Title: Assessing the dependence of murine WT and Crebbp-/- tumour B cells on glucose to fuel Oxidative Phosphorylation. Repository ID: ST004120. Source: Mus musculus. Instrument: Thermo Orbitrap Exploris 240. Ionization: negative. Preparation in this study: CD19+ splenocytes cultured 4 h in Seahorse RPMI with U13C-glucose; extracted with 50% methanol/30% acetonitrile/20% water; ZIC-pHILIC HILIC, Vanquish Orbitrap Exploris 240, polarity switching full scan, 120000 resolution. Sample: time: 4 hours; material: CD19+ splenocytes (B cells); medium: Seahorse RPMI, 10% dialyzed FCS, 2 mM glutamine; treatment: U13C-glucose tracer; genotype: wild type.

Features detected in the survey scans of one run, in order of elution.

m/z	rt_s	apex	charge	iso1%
848.595	80	1.4e5	-	-
778.560	80	1.4e5	-	-
277.145	80	1.2e5	-	-
701.532	80	1.1e5	-	-
272.231	80	9.6e4	-	-
682.300	80	8.7e4	-	-
279.128	80	8.0e4	-	-
890.560	80	7.1e4	-	-
255.247	81	3.6e5	-	-
313.079	81	3.0e5	-	-
339.327	81	2.5e5	1	27
715.511	81	2.2e5	-	-
872.596	81	2.2e5	-	-
70.816	81	2.0e5	-	-
421.309	81	1.6e5	-	-
433.155	81	1.4e5	-	-
742.610	81	1.4e5	-	-
776.560	81	1.3e5	-	-
71.067	81	1.3e5	-	-
585.510	81	1.3e5	-	-
235.121	81	1.1e5	-	-
655.148	81	9.6e4	-	-
309.280	81	8.9e4	-	-
485.329	81	8.5e4	-	-
80.280	81	7.4e4	-	-
93.618	81	7.4e4	-	-
389.291	82	4.3e5	1	28
552.273	82	2.8e5	-	-
417.322	82	2.8e5	1	40
255.215	82	2.3e5	-	-
269.212	82	2.1e5	-	-
373.045	82	1.8e5	-	-
373.296	82	1.8e5	-	-
280.127	82	1.8e5	-	-
385.178	82	1.7e5	-	-
817.543	82	1.3e5	-	-
181.054	82	1.1e5	-	-
247.137	82	1.0e5	-	-
856.602	82	8.8e4	-	-
457.298	82	8.7e4	-	-
200.174	82	8.5e4	-	-
312.099	82	7.8e4	-	-
297.244	83	4.5e5	1	30
171.139	83	3.5e5	-	-
255.218	83	3.1e5	-	-
386.182	83	2.7e5	-	-
779.491	83	2.5e5	-	-
373.259	83	2.0e5	-	-
524.299	83	1.9e5	-	-
375.275	83	1.9e5	-	-
894.586	83	1.7e5	-	-
240.059	83	1.6e5	-	-
149.046	83	1.6e5	-	-
740.610	83	1.0e5	-	-
183.139	83	9.5e4	-	-
219.103	83	8.7e4	-	-
715.610	84	6.0e5	1	47
139.007	84	5.6e5	-	-
403.306	84	5.0e5	-	-
659.547	84	4.5e5	1	37
806.592	84	4.2e5	1	56
666.536	84	3.7e5	-	-
685.543	84	3.3e5	1	57
869.576	84	3.1e5	-	-
401.291	84	2.6e5	-	-
315.254	84	2.3e5	-	-
822.578	84	2.3e5	-	-
599.320	84	2.0e5	-	-
418.317	84	2.0e5	-	-
206.163	84	1.9e5	-	-
371.280	84	1.7e5	-	-
684.547	84	1.5e5	-	-
796.558	84	1.5e5	-	-
720.497	84	1.4e5	-	-
461.160	84	1.1e5	-	-
261.113	84	6.4e4	-	-
223.028	85	5.8e5	-	-
793.542	85	4.2e5	-	-
797.566	85	4.0e5	-	-
741.606	85	3.0e5	-	-
400.307	85	2.4e5	-	-
528.273	85	2.3e5	-	-
431.338	85	1.9e5	-	-
401.327	85	1.8e5	-	-
146.025	85	1.4e5	-	-
355.168	85	1.2e5	-	-
241.057	85	1.1e5	-	-
409.272	85	9.8e4	-	-
260.129	85	9.6e4	-	-
283.248	86	2.2e5	-	-
390.286	86	2.1e5	-	-
145.051	86	1.9e5	-	-
568.362	86	1.6e5	-	-
373.277	86	1.6e5	-	-
71.067	86	1.2e5	-	-
199.134	86	1.1e5	-	-
751.627	86	1.1e5	-	-
80.400	86	1.0e5	-	-
418.187	86	9.0e4	-	-
524.278	86	8.8e4	-	-
211.134	86	8.7e4	-	-
300.026	86	7.5e4	-	-
522.356	86	6.3e4	-	-
464.315	86	2.5e5	-	-
233.155	86	2.0e5	-	-
712.578	86	1.9e5	-	-
871.655	86	1.7e5	-	-
429.195	86	1.6e5	-	-
169.123	86	1.2e5	-	-
420.297	86	1.2e5	-	-
598.372	86	1.0e5	-	-
404.310	86	9.6e4	-	-
478.294	86	8.8e4	-	-
436.283	87	3.5e5	-	-
700.529	87	1.5e5	-	-
77.285	87	1.4e5	-	-
798.568	87	1.3e5	-	-
208.098	87	1.3e5	-	-
155.108	87	8.3e4	-	-
127.040	87	6.2e4	-	-
452.278	88	4.8e5	-	-
435.252	88	2.4e5	-	-
166.040	88	2.2e5	-	-
873.670	88	1.9e5	1	69
284.259	88	1.6e5	-	-
463.283	88	1.5e5	-	-
127.076	88	1.2e5	-	-
604.325	88	1.1e5	-	-
237.080	88	1.0e5	-	-
765.573	88	1.0e5	-	-
213.150	88	9.6e4	-	-
368.247	88	9.3e4	-	-
500.278	88	8.5e4	-	-
554.310	88	7.6e4	-	-
482.254	89	2.6e5	-	-
372.275	89	2.3e5	-	-
143.108	89	2.2e5	-	-
540.331	89	1.3e5	-	-
215.129	89	9.0e4	-	-
225.080	89	8.4e4	-	-
97.030	89	8.3e4	-	-
275.093	89	8.2e4	-	-
133.077	89	7.7e4	-	-
606.340	89	6.3e4	-	-
242.176	90	3.9e5	-	-
328.155	90	2.0e5	-	-
185.118	90	1.7e5	-	-
307.166	90	1.4e5	-	-
293.176	90	1.2e5	-	-
239.112	90	1.1e5	-	-
283.032	90	8.9e4	-	-
852.634	90	8.8e4	-	-
872.657	90	8.4e4	-	-
437.287	90	8.4e4	-	-
227.165	90	7.2e4	-	-
314.140	90	6.5e4	-	-
466.330	90	6.5e4	-	-
257.176	90	6.0e4	-	-
283.291	90	5.6e4	-	-
460.328	91	2.3e5	-	-
542.310	91	2.1e5	-	-
129.092	91	1.5e5	-	-
494.325	91	1.4e5	-	-
342.135	91	1.4e5	-	-
141.092	91	1.3e5	-	-
689.418	91	1.3e5	-	-
438.299	91	1.1e5	-	-
167.108	91	6.2e4	-	-
542.346	92	2.4e5	1	42
583.345	92	2.2e5	-	-
239.093	92	1.4e5	-	-
382.206	92	1.3e5	-	-
661.387	92	1.3e5	-	-
341.281	93	1.3e5	-	-
194.119	93	1.0e5	-	-
213.113	93	7.0e4	-	-
225.008	94	2.8e5	-	-
241.144	94	2.6e5	-	-
269.103	94	2.0e5	-	-
157.087	94	2.0e5	-	-
105.038	94	1.4e5	-	-
241.072	94	1.3e5	-	-
344.150	94	1.3e5	-	-
254.103	94	1.3e5	-	-
225.077	94	1.1e5	-	-
387.185	94	8.2e4	-	-
79.957	94	8.0e4	-	-
241.108	94	7.9e4	-	-
155.071	94	7.0e4	-	-
210.012	94	6.9e4	-	-
240.143	94	6.8e4	-	-
223.061	94	6.7e4	-	-
270.098	94	6.4e4	-	-
220.179	94	6.2e4	-	-
479.285	94	5.5e4	-	-
243.160	94	5.3e4	-	-
261.113	94	5.1e4	-	-
167.052	94	5.1e4	-	-
541.391	95	6.2e5	-	-
171.066	95	3.3e5	-	-
